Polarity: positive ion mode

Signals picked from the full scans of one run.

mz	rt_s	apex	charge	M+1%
304.172	246	4.3e1	-	-
111.026	246	1.5e1	-	-
503.204	246	1.2e1	-	-
151.042	247	3.4e1	-	-
447.093	247	3.2e1	-	-
128.954	248	2.4e1	-	-
589.614	248	1.9e1	-	-
1067.176	248	1.0e1	-	-
159.109	249	3.7e1	-	-
584.131	249	2.2e1	-	-
659.094	249	2.0e1	-	-
593.631	249	1.8e1	-	-
1695.472	249	4.8e1	-	-
565.713	249	4.6e1	-	-
591.627	249	3.3e1	-	-
592.612	249	2.5e1	-	-
1185.249	250	3.4e1	-	-
603.121	250	3.2e1	-	-
1746.406	250	2.9e1	-	-
957.146	250	1.7e1	-	-
310.043	250	1.6e1	-	-
159.962	250	7.1e0	-	-
100.514	250	5.1e0	-	-
186.958	251	1.3e1	-	-
623.201	251	1.1e1	-	-
627.185	251	6.1e0	-	-
112.019	252	1.3e1	-	-
110.021	252	1.1e1	-	-
566.788	252	1.0e1	-	-
128.958	253	3.6e1	-	-
111.021	253	3.2e1	-	-
610.267	254	4.1e1	-	-
450.091	254	1.2e1	-	-
593.160	255	2.9e1	-	-
130.972	255	2.6e1	-	-
169.060	255	1.9e1	-	-
625.184	255	1.1e1	-	-
449.116	255	4.6e1	-	-
1245.282	256	3.9e1	-	-
618.170	256	1.7e1	-	-
1212.328	257	2.3e1	-	-
1060.516	257	4.0e1	-	-
553.319	257	2.4e1	-	-
623.133	257	1.4e1	-	-
450.227	257	1.3e1	-	-
619.138	258	2.0e1	-	-
653.087	258	1.5e1	-	-
435.228	258	1.5e1	-	-
186.959	259	1.9e1	-	-
115.969	259	6.1e0	-	-
338.098	259	2.2e1	-	-
113.965	260	4.6e1	-	-
130.015	260	6.1e0	-	-
111.986	260	1.6e1	-	-
578.151	260	1.2e1	-	-
154.991	260	8.7e0	-	-
110.017	261	1.4e1	-	-
114.980	261	8.2e0	-	-
130.972	262	3.9e1	-	-
518.224	262	4.4e1	-	-
779.198	262	3.2e1	-	-
406.572	262	1.9e1	-	-
912.966	262	1.3e1	-	-
1566.342	263	4.7e1	-	-
1567.321	263	4.5e1	-	-
197.087	263	4.1e1	-	-
665.099	263	2.3e1	-	-
202.095	263	2.8e1	-	-
617.337	263	1.2e1	-	-
1545.439	264	3.9e1	-	-
1435.318	264	2.9e1	-	-
1434.296	264	2.8e1	-	-
1573.440	265	4.9e1	-	-
841.146	265	3.5e1	-	-
802.205	265	2.4e1	-	-
316.233	265	1.7e1	-	-
340.060	265	1.5e1	-	-
814.153	265	9.1e0	-	-
786.216	265	3.4e1	-	-
663.138	265	2.5e1	-	-
177.057	266	1.1e1	-	-
202.088	267	1.3e1	-	-
209.085	268	1.4e1	-	-
130.971	268	4.1e1	-	-
128.954	268	3.0e1	-	-
536.233	269	3.4e1	-	-
536.242	270	4.4e1	-	-
114.970	270	1.0e1	-	-
514.910	270	3.1e1	3	108
110.021	270	1.2e1	-	-
594.163	271	2.2e1	-	-
112.959	271	7.1e0	-	-
565.170	272	3.0e1	-	-
280.185	272	2.2e1	-	-
141.965	273	2.8e1	-	-
772.036	274	2.3e1	-	-
113.967	275	4.9e1	-	-
112.017	275	1.2e1	-	-
130.970	276	3.6e1	-	-
186.964	276	2.2e1	-	-
111.984	276	1.6e1	-	-
709.635	276	6.1e0	-	-
819.176	276	9.7e0	-	-
568.104	276	6.1e0	-	-
163.136	277	4.7e1	-	-
356.236	278	4.5e1	-	-
580.309	278	7.1e0	-	-
130.014	278	7.1e0	-	-
193.092	278	2.4e1	-	-
437.984	278	1.7e1	-	-
575.168	278	1.5e1	-	-
539.250	279	3.8e1	-	-
596.172	279	4.1e1	-	-
1063.383	279	9.1e0	-	-
137.064	280	4.0e1	-	-
621.121	280	1.5e1	-	-
531.251	280	1.5e1	-	-
569.187	280	1.2e1	-	-
314.145	280	8.1e0	-	-
540.256	281	4.7e1	-	-
318.192	281	3.7e1	-	-
148.055	281	1.9e1	-	-
102.013	281	7.1e0	-	-
115.967	282	1.1e1	-	-
130.972	283	3.2e1	-	-
186.960	283	3.0e1	-	-
465.144	283	3.6e1	-	-
736.414	284	3.9e1	-	-
371.155	284	8.9e0	-	-
596.169	285	3.3e1	-	-
656.206	285	2.3e1	-	-
698.730	285	1.3e1	-	-
579.166	286	1.4e1	-	-
100.510	286	8.0e0	-	-
130.014	286	7.1e0	-	-
141.963	287	4.3e1	-	-
113.967	287	3.8e1	-	-
111.021	288	3.7e1	-	-
128.957	288	3.3e1	-	-
578.179	288	2.7e1	-	-
186.959	288	2.5e1	-	-
158.005	288	1.6e1	-	-
225.077	289	1.6e1	-	-
110.016	289	1.0e1	-	-
624.280	289	3.1e1	-	-
758.362	290	4.4e1	-	-
1137.580	290	7.6e0	-	-
1572.451	291	4.7e1	-	-
1624.354	291	2.4e1	1	117
195.069	291	2.2e1	-	-
1596.363	291	3.7e1	-	-
809.639	291	1.2e1	-	-
1286.256	291	1.2e1	-	-
808.910	291	1.0e1	-	-
779.162	292	2.0e1	-	-
398.070	292	1.3e1	-	-
764.205	292	1.1e1	-	-
102.018	292	7.1e0	-	-
1565.355	292	3.1e1	-	-
1264.366	292	1.4e1	-	-
740.304	292	1.3e1	-	-
1595.340	293	4.5e1	-	-
809.183	293	1.9e1	-	-
1597.353	293	1.8e1	-	-
414.067	293	1.6e1	-	-
420.089	293	7.1e0	-	-
798.187	293	3.6e1	-	-
525.143	294	1.5e1	-	-
130.970	295	4.0e1	-	-
169.975	295	8.1e0	-	-
596.186	296	3.7e1	-	-
175.151	296	3.5e1	-	-
678.217	296	2.9e1	-	-
158.004	296	1.2e1	-	-
117.938	297	7.4e0	-	-
141.961	297	3.5e1	-	-
273.177	297	1.6e1	-	-
113.967	298	4.8e1	-	-
171.998	299	1.1e1	-	-
607.176	299	1.8e1	-	-
186.965	300	2.5e1	-	-
115.969	300	1.1e1	-	-
831.261	300	8.1e0	-	-
624.281	300	2.8e1	-	-
626.280	301	1.4e1	-	-
439.125	301	9.2e0	-	-
130.006	301	5.1e0	-	-
128.955	302	3.8e1	-	-
510.239	302	3.6e1	-	-
701.195	302	3.1e1	-	-
625.266	302	2.2e1	-	-
589.203	303	3.8e1	-	-
130.973	303	3.9e1	-	-
341.144	303	2.2e1	-	-
112.019	304	1.7e1	-	-
139.998	305	6.6e0	-	-
127.042	307	2.6e1	-	-
838.740	307	3.9e1	-	-
191.147	308	2.1e1	-	-
117.936	308	8.1e0	-	-
